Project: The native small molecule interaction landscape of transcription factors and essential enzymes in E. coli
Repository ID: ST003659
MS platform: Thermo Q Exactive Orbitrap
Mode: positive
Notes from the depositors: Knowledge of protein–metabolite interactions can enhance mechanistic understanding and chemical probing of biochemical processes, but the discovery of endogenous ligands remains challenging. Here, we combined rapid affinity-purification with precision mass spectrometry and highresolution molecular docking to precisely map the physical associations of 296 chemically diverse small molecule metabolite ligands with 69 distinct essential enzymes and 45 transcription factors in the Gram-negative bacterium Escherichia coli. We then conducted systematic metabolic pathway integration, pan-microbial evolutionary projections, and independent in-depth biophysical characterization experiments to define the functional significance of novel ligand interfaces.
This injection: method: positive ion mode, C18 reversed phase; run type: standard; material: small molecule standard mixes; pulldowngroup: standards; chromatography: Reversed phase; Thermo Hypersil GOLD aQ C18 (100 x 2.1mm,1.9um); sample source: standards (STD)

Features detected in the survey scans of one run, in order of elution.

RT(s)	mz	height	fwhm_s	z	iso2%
89	230.959	4.5e5	6	-	-
89	330.884	2.8e5	6	-	-
89	202.964	2.6e5	7	-	-
95	203.016	4.1e5	119	-	-
108	224.092	3.7e6	5	1	-
108	324.017	3.2e6	5	1	4
108	178.086	1.9e6	5	1	-
108	182.081	1.8e6	5	1	-
108	298.087	8.2e5	5	1	-
108	296.022	6.3e5	5	1	12
108	501.096	5.8e5	4	1	-
108	284.071	5.0e5	5	1	8
108	206.081	4.7e5	5	1	-
108	312.066	4.1e5	5	1	-
108	423.941	4.1e5	5	1	-
108	309.029	3.9e5	5	-	-
108	441.952	3.7e5	5	1	16
108	356.025	3.4e5	5	1	-
108	252.032	3.2e5	5	-	-
108	266.011	3.0e5	5	-	-
108	165.055	3.0e5	5	-	-
110	237.123	1.8e7	5	1	1
110	166.086	3.0e6	5	1	-
110	191.118	3.7e5	5	1	-
123	190.050	3.6e6	8	1	1
141	313.148	6.1e5	19	1	4
142	245.096	1.2e7	4	1	4
142	227.085	1.1e7	4	1	5
142	317.025	8.1e6	4	1	3
142	331.041	2.6e6	4	1	3
142	315.059	1.0e6	4	1	-
142	299.015	8.3e5	4	1	7
142	330.033	7.3e5	4	-	-
142	543.103	7.1e5	4	1	-
142	301.053	6.4e5	4	1	-
142	287.064	5.8e5	4	-	-
142	377.029	5.7e5	4	1	7
142	305.075	5.0e5	4	1	18
142	315.030	4.8e5	4	-	-
142	267.077	3.9e5	4	-	-
142	199.090	3.4e5	4	-	-
142	444.945	3.2e5	4	1	-
142	405.000	3.1e5	4	1	-
142	358.029	3.1e5	4	1	-
152	377.146	8.8e5	4	1	-
156	233.011	3.7e6	5	1	4
156	205.016	5.5e5	5	-	-
156	207.081	4.0e5	5	-	-
156	319.084	3.2e5	5	-	-
156	350.946	3.0e5	5	-	-
156	235.049	3.0e5	5	-	-
157	163.039	2.4e7	5	1	1
157	262.964	3.6e6	4	1	-
157	280.974	3.5e6	5	1	7
157	369.006	2.8e6	5	1	-
157	218.974	1.8e6	5	1	-
157	234.969	1.4e6	5	1	-
157	255.044	9.1e5	5	1	-
157	339.053	8.6e5	4	1	-
157	414.967	7.7e5	4	1	-
157	236.985	7.4e5	5	1	-
157	424.995	6.6e5	4	1	-
157	270.946	5.6e5	5	1	30
157	293.982	5.6e5	5	-	-
157	251.013	5.4e5	4	-	-
157	265.002	4.9e5	5	1	-
157	359.135	4.7e5	5	1	-
157	241.029	4.7e5	5	1	-
157	251.021	4.5e5	5	-	-
157	185.021	4.4e5	5	-	-
157	252.979	4.1e5	5	-	-
157	349.037	4.0e5	4	-	-
157	294.990	3.9e5	5	-	-
157	194.974	3.9e5	5	-	-
157	387.016	3.8e5	3	-	-
157	321.978	3.7e5	5	-	-
157	385.050	3.4e5	3	-	-
157	269.024	3.2e5	5	-	-
157	357.055	3.1e5	4	-	-
157	223.018	3.0e5	5	1	-
157	340.978	2.9e5	5	-	-
157	246.991	2.7e5	5	-	-
157	266.995	2.6e5	5	-	-
158	160.133	7.5e6	6	1	-
158	257.011	1.9e6	5	1	6
158	341.011	6.0e5	4	-	-
158	206.974	5.7e5	5	1	-
158	239.000	4.7e5	5	-	-
158	245.060	4.1e5	6	-	-
158	377.032	3.9e5	4	-	-
158	284.988	3.6e5	5	-	-
159	511.033	4.2e5	3	1	-
159	521.017	3.3e5	4	-	-
160	305.066	2.3e6	5	1	2
160	391.011	1.3e6	5	1	-
160	404.991	7.3e5	4	1	-
160	259.060	6.7e5	4	1	-
160	304.118	6.1e5	5	1	-
160	226.109	4.8e5	5	1	-
160	379.061	4.0e5	5	-	-
160	409.022	3.7e5	5	-	-
161	294.006	4.6e6	5	1	4
161	441.075	7.4e5	3	1	-
161	400.048	4.3e5	4	1	-
161	552.059	4.1e5	4	-	-
161	347.079	3.1e5	18	1	-
161	210.071	3.0e5	5	-	-
161	282.025	3.0e5	5	1	-
161	292.011	2.9e5	5	-	-
161	411.114	2.6e5	3	-	-
162	194.081	1.6e6	5	1	-
162	268.076	7.0e5	5	1	5
162	216.063	4.7e5	5	1	-
170	247.027	8.4e6	5	1	5
170	403.105	8.4e6	4	1	8
170	261.042	3.0e6	5	1	7
170	197.079	1.8e6	4	1	-
170	373.144	1.6e6	4	1	-
170	307.030	1.3e6	4	1	4
170	249.091	9.5e5	4	1	4
170	457.024	9.1e5	4	1	-
170	387.133	9.0e5	4	1	-
170	235.076	7.3e5	5	1	15
170	231.054	7.2e5	5	1	-
170	401.110	5.5e5	4	-	-
170	245.031	5.4e5	5	-	-
170	260.034	5.1e5	5	-	-
170	402.097	5.0e5	4	-	-
170	229.016	5.0e5	4	1	-
170	346.951	4.8e5	5	1	6
170	288.030	4.7e5	4	1	-
170	231.081	4.4e5	4	-	-
170	295.043	4.0e5	5	-	-
170	189.112	3.9e5	4	-	-
170	275.021	3.9e5	5	-	-
170	453.344	3.8e5	4	1	-
170	355.133	3.7e5	4	-	-
170	245.060	3.5e5	4	-	-
170	274.050	3.2e5	4	-	-
170	398.103	3.0e5	4	-	-
170	302.045	3.0e5	4	-	-
170	263.071	2.7e5	4	-	-
170	171.102	2.6e5	4	-	-
170	445.074	2.5e5	4	-	-
175	301.071	2.8e5	4	1	-
178	193.050	3.9e7	5	1	1
178	292.974	3.3e6	4	1	1
178	310.985	3.0e6	4	1	6
178	215.032	1.6e6	6	1	-
178	248.984	6.7e5	4	1	2
178	474.988	6.3e5	4	1	31
178	407.074	5.6e5	4	1	-
178	241.204	5.5e5	22	2	-
178	485.017	5.2e5	4	1	-
178	300.956	5.1e5	6	1	27
178	325.001	4.8e5	4	1	7
178	453.344	4.6e5	5	1	-
178	295.013	4.2e5	4	1	23
178	266.995	3.8e5	4	1	-
178	328.239	3.4e5	101	1	-
178	285.055	3.4e5	4	1	-
178	323.993	3.2e5	4	-	-
178	391.100	2.6e5	4	1	-
178	351.988	2.6e5	4	1	-
184	167.071	4.6e6	6	1	-
184	153.055	2.3e6	6	1	-
184	270.990	9.1e5	6	1	7
184	252.980	5.4e5	4	1	-
184	294.990	2.6e5	4	1	-
191	411.220	3.2e6	12	1	3
192	242.285	3.8e5	7	1	-
200	474.174	5.3e5	6	1	-
202	230.074	3.1e5	17	1	31
204	223.006	2.7e6	6	1	1
204	355.063	2.2e6	4	1	7
204	251.000	2.1e6	6	1	3
204	237.021	8.3e5	6	1	-
204	283.009	6.0e5	6	1	4
204	240.972	3.9e5	6	1	33
204	207.033	3.5e5	6	1	-
204	243.081	2.7e5	6	-	-
210	280.170	2.7e5	9	-	-
211	241.204	2.3e6	10	2	-
213	245.117	3.5e5	7	2	-
214	342.264	3.4e6	6	1	2
214	238.099	1.7e6	6	1	-
214	489.228	3.6e5	6	1	-
214	275.058	3.1e5	10	1	-
214	368.045	3.1e5	5	-	-
215	237.102	2.3e8	5	1	1
215	194.096	8.4e7	5	1	1
215	192.081	1.7e7	5	1	-
215	337.027	1.5e7	5	1	3
215	259.084	1.2e7	5	1	1
215	473.197	9.4e6	4	1	6
215	495.179	7.0e6	4	1	6
215	573.121	3.1e6	4	1	10
215	193.088	2.8e6	6	-	-
215	563.093	1.8e6	4	1	38
215	321.054	1.7e6	5	1	3
